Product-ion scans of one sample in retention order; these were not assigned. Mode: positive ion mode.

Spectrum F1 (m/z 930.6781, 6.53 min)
strong (>30%): 524.3672 184.0727
medium (5-30%): 525.3715 341.3018 104.1070 421.2670 526.3129 522.3512 506.3576 342.3064
weak (<5%): 526.3738 508.2993 520.3378 185.0755 155.0094 523.3548 354.2968

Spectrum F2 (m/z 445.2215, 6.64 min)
strong (>30%): 184.0725
medium (5-30%): 202.9615 220.9722 185.0754
weak (<5%): 124.9995 309.2534

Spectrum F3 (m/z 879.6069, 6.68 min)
strong (>30%): 184.0722 448.3029 414.2986
medium (5-30%): 449.3053 355.2596 430.2926 309.2569 373.2714 415.3002 861.5948 337.2507 185.0771 431.2976
weak (<5%): 356.2654 339.2666 862.5966 450.3082 412.2861

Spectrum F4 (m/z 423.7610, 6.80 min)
strong (>30%): 184.0732 369.1909 387.2031 247.0843
medium (5-30%): 351.1823 419.2510 163.0138 185.0777 388.2098 229.0722 370.1968 211.0641 287.1202
weak (<5%): 125.0007 162.0734 333.1752 181.0209 269.1049

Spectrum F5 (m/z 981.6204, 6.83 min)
strong (>30%): 532.3022 184.0735
medium (5-30%): 533.3057 104.1075
weak (<5%): 534.3118 185.0750 514.2943

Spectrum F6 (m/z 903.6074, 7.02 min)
strong (>30%): 184.0732 903.6105
medium (5-30%): 472.3037 454.2928 414.3003 185.0744
weak (<5%): 719.5103 415.2968 844.5131 843.5052 901.5601 473.3108 720.5077 843.4622 717.5028 629.4777 704.5645 432.3062

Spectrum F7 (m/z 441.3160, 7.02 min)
strong (>30%): 184.0725
medium (5-30%): 414.2952 321.2528 339.2631 340.2700 415.3020 185.0758 229.1530 203.1445 135.1148 211.1512 158.0824
weak (<5%): 119.0866 189.1622 137.0446 231.1729 175.1510 107.0867

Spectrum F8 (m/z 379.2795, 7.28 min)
strong (>30%): 379.2795
medium (5-30%): 184.0707
weak (<5%): 336.1661 109.1061 269.1451 264.2742 285.2219 125.0010 186.1491 95.0424 252.2751 154.0515 188.1578 111.0979 177.1630 319.1418

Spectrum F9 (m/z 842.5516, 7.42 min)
strong (>30%): 184.0725
medium (5-30%): 659.4861 783.4759 660.4890 661.4680 785.4655 842.5499 185.0745 784.4841
weak (<5%): 655.4875 657.5004 656.4867 786.4769 662.4859 146.9814 779.4744 840.5562 781.4899

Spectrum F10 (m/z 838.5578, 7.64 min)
strong (>30%): 184.0729 655.4890 779.4825
medium (5-30%): 656.4928 838.5568 657.5001 780.4871 781.4943 653.4723 651.4601 777.4622 652.4637 836.5455 654.4778 658.5084 185.0765 782.5009
weak (<5%): 775.4532

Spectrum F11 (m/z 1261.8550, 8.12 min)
strong (>30%): 1261.8612 184.0730
medium (5-30%): 794.5345 1202.7886 796.5477 1203.7836 795.5366 1259.8500 797.5555 812.5493 1078.8065
weak (<5%): 735.4597 798.5677 737.4813 772.5323 1257.8383 822.5536 737.4357

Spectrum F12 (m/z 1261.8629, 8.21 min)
strong (>30%): 184.0726 1261.8606 794.5322
medium (5-30%): 1259.8555 795.5300 796.5537 1202.7882 772.5508 798.5681 816.5724 735.4675 797.5703 812.5428 1203.7574 1258.8253 1202.7222 611.4581 840.5687

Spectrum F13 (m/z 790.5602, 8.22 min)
strong (>30%): 611.4634 184.0725 735.4572
medium (5-30%): 612.4669 185.0762 736.4621
weak (<5%): 146.9815

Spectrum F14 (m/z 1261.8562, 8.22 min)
strong (>30%): 184.0732 1261.8591 794.5350 1259.8501 795.5385
medium (5-30%): 796.5481 1202.7422 1202.7990 1203.7930 735.4428 1259.7561 736.4626 1200.7594 798.5571 772.5447 812.5740 820.5535 1247.8854

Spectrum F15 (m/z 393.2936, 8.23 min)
strong (>30%): 149.0227 184.0711
medium (5-30%): 150.0264 240.1023 281.1714 346.3089 264.2645 99.0810 148.9778
weak (<5%): 281.1428 114.0643 184.0173 107.0794

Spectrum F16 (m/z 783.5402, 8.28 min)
strong (>30%): 184.0728
medium (5-30%): 772.5486 735.4575 773.5522 611.4637 736.4617 185.0750
weak (<5%): 612.4686 774.5600 737.4666

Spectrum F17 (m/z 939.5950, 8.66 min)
strong (>30%): 939.5997
medium (5-30%): 184.0721 802.5297
weak (<5%): 743.4622 146.9808 879.5647 619.4688 803.5089 641.5051 662.3983 737.4877 937.5222 767.5409 937.6429 936.6442 881.5867 753.5159 765.4996

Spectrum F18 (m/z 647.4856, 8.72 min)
strong (>30%): 647.4805
medium (5-30%): 184.0736 335.2192 391.2407 645.4703
weak (<5%): 336.2215 507.3474 533.3569 337.2173 391.1898 392.2024 547.3943 645.3510 264.2592 333.1909 184.0078 185.0830 367.2449

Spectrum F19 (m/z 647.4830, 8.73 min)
strong (>30%): 647.4823
medium (5-30%): 184.0727 335.2174 645.4655 391.2450
weak (<5%): 336.2197 313.2724 645.3965 333.2027 533.3806 392.2427 507.3734 337.2252 393.2531 521.3615 644.4389 547.3965 472.3103

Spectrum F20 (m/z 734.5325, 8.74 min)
strong (>30%): 454.2926 734.5318 184.0731
medium (5-30%): 455.2937 185.0797 456.2920 164.0100 436.2853
weak (<5%): 120.9659 595.4710 573.4884 186.0848 732.5191 414.2965

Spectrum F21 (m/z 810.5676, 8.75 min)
strong (>30%): 184.0733
medium (5-30%): 146.9822 765.5071 808.5823 751.5311 802.5382 749.4708 796.5447 751.4717 641.5143 185.0758
weak (<5%): 737.4697 625.4789 753.4659 627.4683 766.5094 808.4813 803.5505

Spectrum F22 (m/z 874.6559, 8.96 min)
strong (>30%): 575.5001 874.6531
medium (5-30%): 184.0723 472.3021 576.5060 220.0302 473.3003 239.2330 146.9815 268.0590 188.0945
weak (<5%): 206.0980 263.2396 185.0788 305.9785 794.5507 152.0701 872.6285

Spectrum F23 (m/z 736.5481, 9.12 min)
strong (>30%): 454.2906 184.0729 736.5492 455.2974
medium (5-30%): 185.0679 186.0764 733.5038 476.2750 436.2698 477.2684
weak (<5%): 734.5364 146.9807 454.1641 732.5270 599.4991 542.4571 718.4876 436.2242

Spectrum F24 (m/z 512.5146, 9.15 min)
strong (>30%): 512.5181
weak (<5%): 510.2624 184.0746 264.2731 256.2628 509.5834 494.4814 300.0868 469.3795 266.2878 510.3003 284.2976 206.1146 228.2116 264.2535

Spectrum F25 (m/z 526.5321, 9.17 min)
strong (>30%): 526.5333 250.2512
medium (5-30%): 251.2559 264.2712 268.2632
weak (<5%): 265.2710 239.2581 524.5106 184.0732 238.2426 282.2774 269.2732 252.2625 524.4327 96.0694 124.1160 239.2178 256.2575

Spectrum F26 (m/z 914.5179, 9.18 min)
strong (>30%): 778.5344 719.4701 779.5415 595.4704 146.9808 184.0734
medium (5-30%): 326.0602 779.4854 720.4719 596.4785 780.5377 573.4972 721.4593 574.5145 719.3833 778.3926 611.5212 613.5124

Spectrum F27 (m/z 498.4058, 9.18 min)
strong (>30%): 498.3999 470.4085 191.1068
medium (5-30%): 192.1148 184.0694 471.4237 190.0956 205.1214 220.1047 188.1150
weak (<5%): 496.2877 472.4147 496.4878 495.5513 495.5839 470.3032 176.0793 495.2909

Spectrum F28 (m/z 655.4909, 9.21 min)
strong (>30%): 655.4924 317.2108
medium (5-30%): 373.2333 318.2131 184.0725 339.2813
weak (<5%): 653.3407 653.4996 653.4660 652.5389 652.5838 318.2943 356.2854 374.2504 284.1993 361.1889 340.2917 652.4937

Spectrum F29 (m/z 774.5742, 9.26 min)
strong (>30%): 184.0733 595.4734 146.9821
medium (5-30%): 719.4639 573.4938 596.4674
weak (<5%): 465.2393 185.0706 774.5812 720.4464 149.1383 164.9962 595.3273 104.1009 439.2269 146.9374 125.0073 237.2238

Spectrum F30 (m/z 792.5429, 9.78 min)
strong (>30%): 184.0704
medium (5-30%): 146.9805 780.5626 745.4630 734.4623 186.0765 781.5302 609.4923 621.4886 722.4675 735.4620 162.9542 721.4971 733.4333 721.4579 746.4702 790.6395
weak (<5%): 597.4777

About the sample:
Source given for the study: animalia
MS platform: maXis
Preparation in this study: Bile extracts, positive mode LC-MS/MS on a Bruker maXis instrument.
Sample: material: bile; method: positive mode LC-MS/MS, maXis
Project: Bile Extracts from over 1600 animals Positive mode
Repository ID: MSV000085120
